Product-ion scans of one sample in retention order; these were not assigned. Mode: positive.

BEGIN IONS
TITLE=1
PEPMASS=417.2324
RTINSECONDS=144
99.015 21
164.085 100
165.088 11
290.126 10
END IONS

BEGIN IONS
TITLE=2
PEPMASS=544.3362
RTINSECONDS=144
99.015 25
128.082 4
156.080 7
164.085 100
165.089 12
224.148 15
262.129 9
290.126 51
291.129 9
417.232 5
END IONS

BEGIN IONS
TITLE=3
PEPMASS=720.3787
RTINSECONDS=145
282.077 1
291.157 1
310.074 1
312.110 5
313.113 1
368.667 1
431.240 5
432.242 1
437.177 1
556.254 1
622.337 1
720.378 100
END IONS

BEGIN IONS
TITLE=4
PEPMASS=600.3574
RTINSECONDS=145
128.082 100
129.086 6
156.079 93
157.082 7
164.086 19
283.189 18
446.296 18
447.299 5
END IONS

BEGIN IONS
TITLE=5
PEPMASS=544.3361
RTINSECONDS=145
99.015 24
128.081 4
156.079 5
164.085 100
165.089 11
224.148 13
262.129 7
290.126 45
291.130 7
417.232 4
END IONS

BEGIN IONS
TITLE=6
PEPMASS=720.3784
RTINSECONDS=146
282.076 1
310.073 1
312.111 5
313.113 1
368.666 1
431.239 5
432.241 1
437.176 1
556.254 1
622.339 1
720.379 100
END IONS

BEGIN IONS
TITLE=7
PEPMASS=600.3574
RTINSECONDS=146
128.081 98
129.086 9
156.079 100
157.082 8
164.085 23
182.170 5
283.188 24
319.191 4
446.298 14
447.300 5
END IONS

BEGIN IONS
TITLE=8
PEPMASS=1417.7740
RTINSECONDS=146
720.378 100
721.382 41
722.382 14
END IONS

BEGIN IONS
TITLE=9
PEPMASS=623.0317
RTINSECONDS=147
289.930 5
331.944 9
351.951 7
393.964 18
413.970 13
415.965 11
455.982 16
457.978 4
475.990 18
477.985 31
540.004 83
541.007 10
558.015 28
623.031 100
END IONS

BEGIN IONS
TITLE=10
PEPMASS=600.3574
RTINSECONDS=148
100.083 6
128.082 89
129.086 6
156.079 100
157.082 10
164.084 18
283.189 23
319.188 4
446.295 16
END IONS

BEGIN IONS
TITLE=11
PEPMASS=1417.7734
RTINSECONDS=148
720.378 100
721.381 41
722.381 14
END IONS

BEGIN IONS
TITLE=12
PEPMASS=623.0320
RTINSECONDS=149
289.931 6
331.944 10
351.952 8
393.964 22
413.970 14
415.966 13
455.983 17
457.978 6
475.990 20
477.986 33
540.004 85
541.006 10
558.015 31
623.032 100
END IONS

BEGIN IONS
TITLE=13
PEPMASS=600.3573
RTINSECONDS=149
128.082 92
129.084 8
156.079 100
157.082 12
164.085 24
182.171 5
224.148 4
283.188 21
446.299 15
END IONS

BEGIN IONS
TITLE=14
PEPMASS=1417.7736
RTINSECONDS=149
720.378 100
721.382 41
722.381 13
END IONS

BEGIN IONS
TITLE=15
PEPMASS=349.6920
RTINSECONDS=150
99.015 55
100.083 5
128.082 100
129.085 7
156.079 46
164.085 50
165.088 5
283.189 5
END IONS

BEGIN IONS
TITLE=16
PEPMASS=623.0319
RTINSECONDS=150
289.931 6
331.944 10
351.951 8
393.964 20
413.971 13
415.967 12
455.983 17
457.978 5
475.990 20
477.986 34
540.004 87
541.006 10
558.016 28
623.032 100
END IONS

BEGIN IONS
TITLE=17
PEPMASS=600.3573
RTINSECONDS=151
128.081 100
129.085 12
156.079 94
157.083 8
164.086 26
182.173 6
283.189 24
319.191 6
446.294 14
447.297 8
END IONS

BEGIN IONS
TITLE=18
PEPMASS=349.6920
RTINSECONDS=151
99.015 56
100.083 5
128.082 100
129.085 6
156.079 49
164.085 51
165.089 5
283.187 5
END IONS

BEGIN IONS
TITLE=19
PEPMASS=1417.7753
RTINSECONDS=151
720.379 100
721.381 44
722.380 12
END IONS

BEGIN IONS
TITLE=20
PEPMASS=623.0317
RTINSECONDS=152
289.931 6
331.944 11
351.951 8
393.963 20
413.970 12
415.966 13
455.983 17
457.978 6
475.990 19
477.986 32
540.004 87
541.006 9
558.015 28
623.032 100
END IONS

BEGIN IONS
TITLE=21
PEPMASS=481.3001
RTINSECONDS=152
99.016 1
309.167 1
327.172 1
341.173 1
343.190 12
344.196 2
345.207 9
346.209 3
479.283 6
481.299 100
END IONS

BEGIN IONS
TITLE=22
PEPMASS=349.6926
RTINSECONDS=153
99.015 50
100.083 6
128.081 100
129.084 9
156.079 46
157.082 8
164.085 47
165.089 6
283.189 5
END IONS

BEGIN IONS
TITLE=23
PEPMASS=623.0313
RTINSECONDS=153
289.931 7
331.943 11
351.952 9
393.964 21
413.971 13
415.966 12
455.983 17
457.979 5
475.990 20
477.986 35
540.004 89
541.005 9
558.015 29
623.031 100
END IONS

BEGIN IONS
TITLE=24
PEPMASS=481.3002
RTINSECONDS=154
341.176 2
343.190 17
344.193 4
345.203 2
479.284 4
481.299 100
END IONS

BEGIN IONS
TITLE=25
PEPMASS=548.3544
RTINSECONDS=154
164.085 4
291.129 2
306.191 6
348.207 3
400.275 3
416.309 3
428.272 42
429.276 15
460.299 14
461.304 6
516.327 37
517.329 11
518.333 2
548.354 100
END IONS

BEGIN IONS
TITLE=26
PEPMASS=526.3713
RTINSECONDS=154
133.075 13
161.074 33
178.102 100
179.089 12
179.104 16
196.111 16
210.130 19
266.162 34
267.170 11
356.246 13
374.260 16
444.304 26
476.333 55
494.341 18
END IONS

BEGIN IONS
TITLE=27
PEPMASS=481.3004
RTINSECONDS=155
327.156 1
341.175 1
343.189 17
344.194 5
345.205 1
479.282 4
481.300 100
END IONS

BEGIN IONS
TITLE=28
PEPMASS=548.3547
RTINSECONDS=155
164.086 2
306.195 9
348.208 4
400.280 3
416.312 4
428.272 40
429.274 10
460.298 21
461.302 5
516.327 32
517.330 11
548.354 100
END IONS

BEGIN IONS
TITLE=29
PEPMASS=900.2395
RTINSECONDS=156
760.244 5
804.239 61
805.244 24
806.234 22
807.233 8
840.221 16
841.223 6
842.219 11
843.204 5
864.259 68
865.261 24
866.262 21
867.266 9
900.240 100
END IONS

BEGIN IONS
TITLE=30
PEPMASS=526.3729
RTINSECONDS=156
161.074 34
178.102 100
179.087 21
179.110 12
196.115 24
205.103 21
210.132 16
266.162 37
356.252 17
374.260 13
444.307 23
476.334 26
494.347 12
495.355 10
END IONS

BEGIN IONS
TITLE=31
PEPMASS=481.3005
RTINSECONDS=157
113.031 1
327.170 1
341.173 2
343.190 21
344.193 4
345.207 1
479.286 5
481.299 100
END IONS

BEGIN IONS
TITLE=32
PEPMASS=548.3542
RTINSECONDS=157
306.192 7
348.208 5
400.277 3
416.306 4
428.272 45
429.275 10
460.301 18
461.307 5
516.330 34
517.329 11
518.325 3
545.330 2
546.341 4
548.354 100
END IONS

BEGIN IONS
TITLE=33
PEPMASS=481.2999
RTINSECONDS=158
150.070 1
341.175 1
343.190 20
344.194 5
345.197 1
479.282 5
481.299 100
END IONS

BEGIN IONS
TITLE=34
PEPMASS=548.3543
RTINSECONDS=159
205.104 3
306.195 9
391.203 2
400.277 2
416.310 3
428.272 33
429.278 7
460.297 15
461.303 4
516.327 29
517.327 7
545.321 2
546.337 17
548.353 100
END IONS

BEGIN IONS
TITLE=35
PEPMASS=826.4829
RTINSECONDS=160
116.043 16
142.062 42
199.126 22
229.138 24
270.193 39
359.136 30
383.284 100
384.287 24
444.191 71
445.193 21
513.276 12
557.277 40
558.281 19
826.479 22
END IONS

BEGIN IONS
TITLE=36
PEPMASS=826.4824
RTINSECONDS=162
116.043 15
142.062 41
199.125 29
229.139 19
270.193 32
359.134 32
383.283 100
384.286 23
444.190 67
445.194 18
468.340 12
557.276 36
558.279 12
826.481 20
END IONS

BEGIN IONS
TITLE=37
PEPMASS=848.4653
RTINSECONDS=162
213.142 2
252.144 3
397.303 3
398.304 2
448.185 2
449.186 2
579.263 6
580.265 3
622.027 2
694.330 12
695.329 5
845.485 3
848.463 100
END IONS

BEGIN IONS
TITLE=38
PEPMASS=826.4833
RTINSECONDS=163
116.044 19
142.062 46
199.125 40
229.139 21
270.193 32
359.134 35
383.283 100
384.287 26
444.190 68
445.193 19
468.339 12
557.278 43
558.280 13
826.481 22
END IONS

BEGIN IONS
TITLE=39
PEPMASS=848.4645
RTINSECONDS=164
121.037 1
252.147 3
253.150 2
264.856 2
397.297 2
448.180 3
449.181 2
579.264 5
580.269 2
581.253 1
694.325 15
695.324 6
845.498 3
848.465 100
END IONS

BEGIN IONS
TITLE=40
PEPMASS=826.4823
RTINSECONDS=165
116.044 21
142.063 38
199.126 85
229.138 21
270.193 38
359.135 47
383.283 100
384.286 23
444.190 61
445.194 20
468.338 16
557.277 47
558.279 20
826.482 27
END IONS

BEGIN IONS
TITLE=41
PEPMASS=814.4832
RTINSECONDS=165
128.082 23
156.079 100
182.097 20
213.143 47
244.176 16
270.193 19
359.134 40
371.284 64
430.174 22
444.189 66
445.193 16
456.339 27
571.295 46
814.481 32
END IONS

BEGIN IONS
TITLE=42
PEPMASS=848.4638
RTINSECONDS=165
116.044 1
264.854 1
270.190 1
359.139 1
360.137 1
448.188 1
449.184 1
470.180 1
579.258 3
580.267 1
694.327 14
695.333 5
696.336 1
848.464 100
END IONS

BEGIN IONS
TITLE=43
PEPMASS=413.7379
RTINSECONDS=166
81.037 38
86.065 54
100.083 35
116.044 100
137.107 28
145.082 25
182.044 40
270.190 32
301.128 34
331.136 75
359.135 47
375.244 25
383.286 31
397.302 25
END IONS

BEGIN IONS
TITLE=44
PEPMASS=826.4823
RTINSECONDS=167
116.044 14
142.062 23
156.080 16
199.126 100
270.193 26
359.134 34
383.283 49
384.288 13
430.174 24
444.189 31
468.339 19
557.279 45
558.281 17
826.481 23
END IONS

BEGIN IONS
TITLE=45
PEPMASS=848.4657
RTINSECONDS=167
470.168 1
579.260 3
580.269 1
597.269 1
694.325 16
695.330 5
696.328 2
848.465 100
END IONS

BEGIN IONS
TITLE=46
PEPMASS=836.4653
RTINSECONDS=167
270.195 3
359.133 2
442.176 2
444.193 3
593.277 16
594.282 6
680.312 13
681.312 4
682.321 11
683.332 4
834.448 48
836.463 100
END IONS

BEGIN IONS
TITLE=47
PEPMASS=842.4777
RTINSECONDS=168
116.043 45
121.038 28
182.043 24
270.193 100
331.137 36
359.133 75
360.134 28
442.175 64
444.186 20
460.184 51
555.262 27
694.323 49
839.465 20
842.477 27
END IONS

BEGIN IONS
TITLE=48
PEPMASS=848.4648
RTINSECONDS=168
470.168 1
579.261 3
580.265 1
597.273 1
694.325 19
695.328 7
696.327 2
848.465 100
END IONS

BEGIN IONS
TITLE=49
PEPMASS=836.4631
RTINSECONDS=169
359.137 3
412.161 3
444.188 4
537.250 3
593.279 14
594.275 4
680.307 17
681.321 3
682.324 12
683.326 3
834.450 59
836.464 100
END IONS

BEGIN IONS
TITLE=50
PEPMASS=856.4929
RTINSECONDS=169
121.038 13
156.079 18
183.129 21
199.125 11
211.126 42
243.155 16
270.193 29
359.134 14
397.299 100
398.302 24
442.175 28
460.184 19
569.280 23
838.486 14
END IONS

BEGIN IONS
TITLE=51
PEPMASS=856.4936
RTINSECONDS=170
121.039 12
156.080 20
183.129 17
199.125 10
211.127 32
243.155 15
270.193 26
359.134 14
397.299 100
398.302 21
442.176 25
460.186 12
569.278 19
838.481 12
END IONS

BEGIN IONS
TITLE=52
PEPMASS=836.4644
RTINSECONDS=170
537.245 3
593.277 13
594.278 5
680.312 17
681.312 8
682.322 11
683.333 4
834.448 70
836.463 100
END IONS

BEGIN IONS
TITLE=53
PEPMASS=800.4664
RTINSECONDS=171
182.044 11
199.125 8
244.176 31
331.138 18
359.133 48
360.141 12
442.322 15
444.191 100
445.194 30
446.193 10
513.279 13
557.278 19
598.332 8
800.469 13
END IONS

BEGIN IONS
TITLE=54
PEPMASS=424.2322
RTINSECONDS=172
114.099 12
120.075 32
320.248 100
321.252 28
334.264 36
356.227 82
357.229 13
358.224 28
370.243 39
372.241 10
388.255 9
392.207 21
394.204 10
424.230 9
END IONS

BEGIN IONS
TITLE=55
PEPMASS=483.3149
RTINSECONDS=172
117.043 2
283.251 7
343.192 9
344.190 2
347.222 13
348.223 3
372.243 15
373.247 3
408.218 3
410.220 2
444.197 2
446.200 3
481.294 3
483.316 100
END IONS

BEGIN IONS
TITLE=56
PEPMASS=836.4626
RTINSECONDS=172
593.278 14
594.283 5
680.312 14
681.310 5
682.328 11
683.333 4
834.448 76
836.463 100
END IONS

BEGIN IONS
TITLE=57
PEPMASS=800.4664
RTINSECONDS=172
137.108 10
199.125 13
244.175 35
245.177 9
331.138 15
359.133 55
360.138 17
442.323 14
444.190 100
445.193 34
446.189 9
513.270 11
557.277 23
800.463 13
END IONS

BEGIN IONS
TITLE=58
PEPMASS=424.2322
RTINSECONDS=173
88.045 7
120.075 19
320.248 35
321.252 11
334.264 14
356.226 100
357.230 23
358.224 25
370.242 34
371.246 7
372.240 10
388.253 8
392.204 13
394.203 7
END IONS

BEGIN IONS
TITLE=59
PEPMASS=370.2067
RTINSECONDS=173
93.040 30
95.056 15
98.031 77
105.041 18
107.058 73
109.074 32
116.043 84
121.075 100
135.092 35
145.077 15
163.126 16
191.161 16
201.144 15
370.205 43
END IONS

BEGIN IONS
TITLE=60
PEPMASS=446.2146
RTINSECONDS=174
136.052 4
168.080 10
185.107 6
374.258 98
375.261 21
410.237 100
411.240 26
412.235 34
413.238 5
END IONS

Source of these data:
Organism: Moorena bouillonii
Instrument: impact HD
Sample: extract: dichloromethane-methanol (2:1); setting: Guam; shrimp association: shrimp; material: cyanobacterial biomass; latitude and longitude as deposited: 13.27 N, 144.66 E
Dataset: Moorena bouillonii extracts
